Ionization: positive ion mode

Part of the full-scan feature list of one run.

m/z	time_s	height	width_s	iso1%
702.676	1040	3.5e1	7	-
521.473	1040	2.6e1	4	-
326.878	1040	2.1e1	4	-
705.690	1040	2.0e1	5	-
515.901	1040	1.4e1	5	-
510.500	1040	5.9e1	9	-
399.311	1040	4.8e1	9	-
728.702	1040	3.0e1	8	-
484.484	1040	3.0e1	7	-
664.660	1041	6.6e1	7	-
637.635	1041	5.2e1	4	-
487.347	1041	4.7e1	6	-
586.530	1041	4.5e1	6	-
663.660	1041	4.4e1	5	-
710.678	1041	2.3e1	7	-
945.835	1041	1.8e1	6	-
572.510	1041	3.9e1	4	-
482.463	1041	3.6e1	5	-
492.451	1041	2.7e1	4	-
468.443	1041	2.3e1	10	-
708.710	1041	2.1e1	3	-
464.419	1041	2.1e1	8	-
877.848	1041	2.0e1	4	-
583.883	1041	1.6e1	6	-
449.374	1041	1.1e1	8	-
553.547	1042	5.1e1	23	-
631.598	1042	4.3e1	2	-
675.647	1042	3.9e1	5	-
960.557	1042	2.6e1	6	-
760.752	1042	2.6e1	4	-
638.628	1042	6.7e1	6	-
595.592	1042	6.2e1	4	-
649.639	1042	5.5e1	6	-
679.680	1042	3.7e1	6	-
541.552	1042	3.2e1	4	-
698.223	1042	3.0e1	6	-
511.500	1042	3.0e1	3	-
626.549	1042	2.7e1	4	-
509.487	1042	2.5e1	5	-
136.018	1042	1.4e1	7	-
182.188	1042	1.1e1	5	-
633.592	1043	4.9e1	3	-
673.883	1043	2.9e1	5	-
393.297	1043	2.5e1	18	-
560.506	1043	6.4e1	14	-
629.562	1043	3.2e1	6	-
573.510	1043	3.1e1	7	-
654.575	1043	3.1e1	5	-
643.588	1043	3.0e1	5	-
690.670	1044	5.9e1	9	49
676.666	1044	5.9e1	2	-
157.082	1044	5.1e1	20	-
469.912	1044	4.4e1	15	-
406.323	1044	3.8e1	6	-
496.476	1044	3.8e1	4	-
587.522	1044	3.3e1	10	-
527.528	1044	3.0e1	4	-
657.601	1044	3.0e1	4	-
570.463	1044	2.6e1	8	-
355.283	1044	2.3e1	6	-
105.953	1044	1.2e1	5	-
623.622	1044	5.7e1	5	-
567.562	1044	5.6e1	4	-
546.491	1044	5.1e1	6	-
763.506	1044	4.9e1	7	-
512.503	1044	4.8e1	3	-
532.478	1044	3.8e1	6	-
589.545	1044	3.7e1	5	-
702.690	1044	3.5e1	6	-
509.470	1044	2.7e1	4	-
243.947	1044	1.7e1	4	-
517.457	1044	1.6e1	6	-
444.337	1044	1.3e1	6	-
537.898	1045	2.5e1	10	-
490.427	1045	2.3e1	9	-
500.510	1045	2.2e1	7	-
186.145	1045	1.7e1	5	-
567.551	1045	4.9e1	4	-
551.518	1045	4.5e1	4	-
537.505	1045	4.2e1	7	-
663.648	1045	4.1e1	7	-
558.496	1045	3.8e1	5	-
682.604	1045	3.5e1	5	-
541.547	1045	3.3e1	2	-
129.987	1045	3.2e1	14	-
665.668	1045	3.2e1	6	-
518.472	1045	3.0e1	6	-
730.711	1045	2.7e1	4	-
1006.724	1045	1.7e1	11	-
649.629	1046	5.5e1	4	-
702.840	1046	5.2e1	5	-
569.569	1046	4.0e1	8	-
533.476	1046	3.0e1	4	-
720.726	1046	2.8e1	4	-
906.828	1046	2.8e1	5	-
447.894	1046	2.3e1	4	-
809.838	1046	2.3e1	5	-
607.585	1046	6.2e1	5	-
619.580	1046	5.8e1	12	-
597.598	1046	4.5e1	6	-
684.626	1046	4.4e1	10	-
631.580	1046	3.9e1	5	-
492.446	1046	3.5e1	4	-
519.448	1046	2.1e1	3	-
686.645	1047	4.6e1	11	-
146.981	1047	4.5e1	21	-
572.511	1047	4.2e1	6	-
712.647	1047	3.7e1	6	-
605.894	1047	2.7e1	10	-
619.430	1047	2.3e1	4	-
658.606	1047	6.2e1	6	-
571.484	1047	2.5e1	5	-
575.389	1047	2.3e1	4	-
701.655	1047	1.6e1	4	-
563.525	1048	4.8e1	15	-
628.566	1048	4.6e1	6	-
506.470	1048	3.8e1	6	-
703.664	1048	2.4e1	12	-
505.437	1048	2.1e1	5	-
742.712	1048	1.9e1	5	-
614.549	1048	6.8e1	8	-
534.494	1048	6.4e1	16	-
546.498	1048	5.1e1	3	-
695.494	1048	3.0e1	2	-
598.501	1048	2.8e1	5	-
599.596	1048	2.0e1	4	-
711.648	1048	1.8e1	5	-
718.704	1049	3.7e1	6	-
764.523	1049	3.4e1	4	-
759.382	1049	3.3e1	3	-
839.439	1049	5.0e1	3	-
633.607	1049	5.0e1	6	-
565.543	1049	4.8e1	5	-
766.478	1049	3.4e1	3	-
532.483	1049	2.8e1	3	-
719.697	1049	1.9e1	4	-
186.143	1049	1.8e1	10	-
486.486	1049	1.5e1	4	-
520.472	1050	5.4e1	4	-
649.638	1050	5.4e1	4	-
597.611	1050	4.2e1	5	-
555.557	1050	3.5e1	16	-
645.473	1050	2.4e1	4	-
522.494	1050	6.4e1	19	49
157.082	1050	5.0e1	17	-
591.564	1050	4.7e1	8	-
581.584	1050	4.5e1	4	-
714.671	1050	2.9e1	4	-
685.642	1050	1.9e1	7	-
658.619	1051	6.4e1	12	-
672.632	1051	6.2e1	9	-
567.561	1051	5.1e1	8	-
508.480	1051	4.8e1	10	-
611.625	1051	4.5e1	4	-
645.597	1051	3.5e1	14	-
787.822	1051	1.4e1	3	-
614.541	1051	5.4e1	6	-
690.671	1051	5.0e1	6	-
617.567	1051	4.9e1	9	-
504.444	1051	2.7e1	6	-
597.503	1051	2.1e1	3	-
639.531	1051	1.6e1	5	-
630.589	1052	6.7e1	10	60
621.601	1052	6.5e1	16	-
581.575	1052	6.1e1	17	-
770.830	1052	6.1e1	5	-
579.553	1052	5.3e1	6	-
518.475	1052	3.2e1	5	-
544.473	1052	3.2e1	5	-
906.801	1052	3.0e1	4	-
494.465	1052	2.9e1	4	-
574.528	1052	5.9e1	13	-
546.489	1052	4.9e1	6	-
649.633	1052	4.9e1	3	-
570.576	1052	4.4e1	6	-
647.610	1052	4.2e1	5	-
542.552	1052	3.8e1	7	-
528.540	1052	3.1e1	9	-
673.886	1052	2.4e1	6	-
338.339	1052	2.2e1	3	-
722.760	1052	1.7e1	4	-
593.566	1053	6.4e1	24	-
600.545	1053	4.6e1	4	-
704.697	1053	4.4e1	5	-
651.651	1053	4.1e1	12	-
603.553	1053	4.0e1	4	-
597.597	1053	3.7e1	6	-
605.879	1053	2.6e1	3	-
527.521	1053	2.5e1	4	-
472.486	1053	1.4e1	5	-
660.626	1053	6.3e1	5	-
469.920	1053	4.8e1	5	-
586.528	1053	4.4e1	12	-
521.482	1053	3.1e1	12	-
659.618	1053	3.0e1	5	-
541.540	1053	2.9e1	7	-
243.938	1053	2.3e1	8	-
454.436	1053	2.3e1	4	-
197.973	1053	1.3e1	7	-
628.577	1054	5.1e1	11	-
656.607	1054	4.4e1	13	-
589.537	1054	3.7e1	4	-
686.434	1054	3.4e1	4	-
443.322	1054	2.3e1	4	-
616.566	1054	6.5e1	5	-
595.584	1054	5.2e1	5	-
551.528	1054	5.0e1	4	-
572.503	1055	3.4e1	3	-
787.829	1055	1.7e1	4	-
506.461	1055	3.6e1	13	-
702.667	1055	3.0e1	4	-
666.817	1056	3.0e1	6	-
143.068	1056	1.9e1	8	-
715.652	1056	1.8e1	5	-
751.502	1056	1.6e1	3	-
107.968	1056	1.4e1	8	-
571.497	1056	2.8e1	4	-
771.827	1056	2.5e1	10	-
102.127	1056	2.4e1	5	-
991.796	1056	1.7e1	4	-
631.577	1057	4.7e1	5	-
143.065	1057	1.9e1	7	-
496.472	1057	4.3e1	8	-
553.533	1057	4.2e1	7	-
577.544	1057	4.1e1	5	-
605.896	1057	3.8e1	4	-
675.638	1057	3.6e1	3	-
708.489	1057	2.1e1	4	-
486.502	1057	1.8e1	5	-
744.713	1057	1.6e1	2	-
802.782	1058	5.4e1	10	32
603.556	1058	3.3e1	5	-
431.919	1058	2.8e1	5	-
702.660	1058	2.6e1	5	-
940.789	1058	2.2e1	4	-
530.451	1058	1.9e1	3	-
604.852	1058	1.5e1	5	-
637.622	1058	4.2e1	8	-
598.584	1058	3.9e1	4	-
539.512	1058	3.7e1	5	-
1142.731	1058	2.6e1	7	-
679.687	1058	2.5e1	5	-
657.588	1058	2.5e1	4	-
1210.706	1058	2.4e1	3	68
1346.695	1058	2.3e1	6	-
1353.753	1058	1.8e1	5	-
1178.773	1059	5.5e1	9	-
870.771	1059	4.5e1	12	-
945.837	1059	2.7e1	5	-
787.831	1059	2.6e1	4	-
509.475	1059	2.4e1	10	-
741.863	1059	4.4e1	6	-
553.557	1059	4.1e1	4	-
1074.735	1059	3.9e1	4	-
617.570	1059	3.8e1	5	-
809.845	1059	3.8e1	5	-
582.854	1059	2.3e1	5	-
1149.750	1059	2.2e1	3	-
531.455	1059	1.7e1	4	-
549.510	1060	3.8e1	3	-
673.872	1060	3.8e1	6	-
923.811	1060	2.8e1	3	-
716.680	1060	2.8e1	10	-
570.590	1060	2.4e1	5	-
964.772	1060	1.5e1	5	-
1246.743	1060	5.0e1	4	-
605.889	1060	4.3e1	7	-
469.914	1060	4.2e1	5	-
556.563	1060	2.4e1	4	-
1315.704	1060	1.7e1	6	-
498.491	1061	4.3e1	5	-
567.560	1061	4.1e1	4	-
677.672	1061	3.6e1	9	-
601.526	1061	2.6e1	4	-
1278.704	1061	2.2e1	5	-
678.679	1061	5.5e1	17	-
1006.748	1061	2.9e1	9	-
528.531	1061	2.8e1	3	-
242.922	1061	2.7e1	6	-
645.599	1062	4.2e1	8	-
575.517	1062	4.2e1	6	-
619.584	1062	4.0e1	4	-
541.552	1062	3.8e1	5	-
668.621	1062	3.6e1	6	-
603.546	1062	3.2e1	5	-
523.495	1062	2.7e1	7	-
714.672	1062	2.6e1	5	-
689.517	1062	1.3e1	5	-
621.614	1062	6.0e1	5	-
579.550	1062	5.8e1	6	-
686.652	1062	4.8e1	4	-
702.675	1062	3.7e1	4	-
545.460	1062	2.9e1	4	-
514.526	1062	2.7e1	4	-
487.369	1062	2.4e1	3	-
655.555	1062	1.9e1	3	-
658.616	1063	6.1e1	15	-
690.679	1063	5.7e1	10	-
157.084	1063	3.8e1	5	-
907.818	1063	1.4e1	4	-
720.705	1063	2.7e1	4	-
602.554	1064	6.9e1	9	-
614.554	1064	4.9e1	12	-
659.603	1064	4.1e1	2	-
537.516	1064	4.0e1	5	-
558.501	1064	3.5e1	5	-
129.985	1064	3.1e1	7	-
507.458	1064	2.7e1	5	-
544.483	1064	2.7e1	6	-
630.586	1064	6.7e1	9	-
674.640	1064	6.1e1	9	-
686.640	1064	4.5e1	6	-
583.575	1064	4.5e1	4	-
494.465	1064	4.3e1	8	-
684.626	1064	3.7e1	10	-
702.685	1064	3.5e1	3	-
705.711	1064	3.2e1	5	-
809.846	1064	2.9e1	5	-
666.813	1064	2.6e1	5	-
478.422	1064	2.0e1	5	-
787.823	1064	2.0e1	3	-
642.585	1065	5.0e1	14	-
623.612	1065	5.0e1	5	-
496.466	1065	4.7e1	6	-
572.510	1065	3.7e1	7	-
511.490	1065	3.2e1	10	-
492.441	1065	2.6e1	4	-
1210.710	1065	1.6e1	5	-
481.454	1065	1.4e1	5	-
560.507	1065	5.6e1	7	-
561.518	1065	4.6e1	4	-
525.511	1065	3.8e1	4	-
558.487	1065	3.2e1	6	-
533.475	1065	2.9e1	9	-
495.458	1065	2.3e1	4	-
628.571	1066	5.8e1	5	-
522.490	1066	5.7e1	7	-
534.488	1066	5.1e1	5	-
661.638	1066	4.1e1	4	-
589.546	1066	3.8e1	3	-
556.567	1066	3.2e1	3	-
422.330	1066	1.9e1	4	-
649.634	1066	5.3e1	13	-
546.491	1066	4.6e1	7	-
508.478	1066	4.6e1	7	-
551.527	1066	3.7e1	4	-
643.578	1066	3.5e1	7	-
691.673	1066	3.4e1	5	-
938.749	1066	3.0e1	4	-
635.620	1068	5.6e1	7	-
563.527	1068	4.8e1	3	-
509.480	1068	3.2e1	4	-
716.695	1068	2.9e1	5	-
652.660	1068	5.6e1	14	-
651.640	1068	3.9e1	7	-
625.637	1068	3.1e1	4	-
178.991	1069	3.5e1	5	-
124.957	1070	3.6e1	5	-
104.504	1070	2.9e1	2	-
126.967	1070	5.7e1	3	-
130.009	1071	1.5e1	3	-
358.807	1071	5.2e1	4	-
239.885	1072	4.8e1	5	-
254.910	1072	4.2e1	4	-
139.919	1072	1.6e1	4	-
282.908	1073	6.5e1	7	-
213.885	1073	5.1e1	5	-
165.984	1073	4.2e1	4	-
143.915	1073	1.2e1	3	-
294.857	1074	5.1e1	3	-
320.871	1074	5.7e1	2	-
425.777	1074	3.8e1	5	-
129.953	1074	3.5e1	5	-
117.933	1074	2.2e1	3	-
146.974	1075	3.0e1	4	-
110.518	1075	3.1e1	14	-
110.962	1075	1.6e1	4	-
408.783	1076	5.7e1	9	-
263.860	1076	3.8e1	5	-
153.980	1076	2.6e1	3	-
133.925	1076	1.6e1	4	-
246.865	1077	6.2e1	6	-
157.999	1077	1.5e1	4	-
122.961	1077	1.1e1	8	-
144.981	1077	5.6e1	10	-
455.766	1077	3.4e1	3	-
236.941	1077	2.9e1	3	-
350.859	1078	3.4e1	5	-
125.468	1078	2.3e1	10	-
472.766	1078	1.6e1	4	-
573.676	1078	1.6e1	5	-
136.457	1078	1.5e1	5	-
305.862	1078	5.1e1	6	-
500.752	1078	2.2e1	6	-
185.916	1078	2.0e1	5	-
174.952	1078	1.6e1	5	-
191.921	1078	1.1e1	4	-
259.885	1079	3.8e1	6	-
386.830	1079	3.5e1	4	-
431.748	1079	1.4e1	3	-
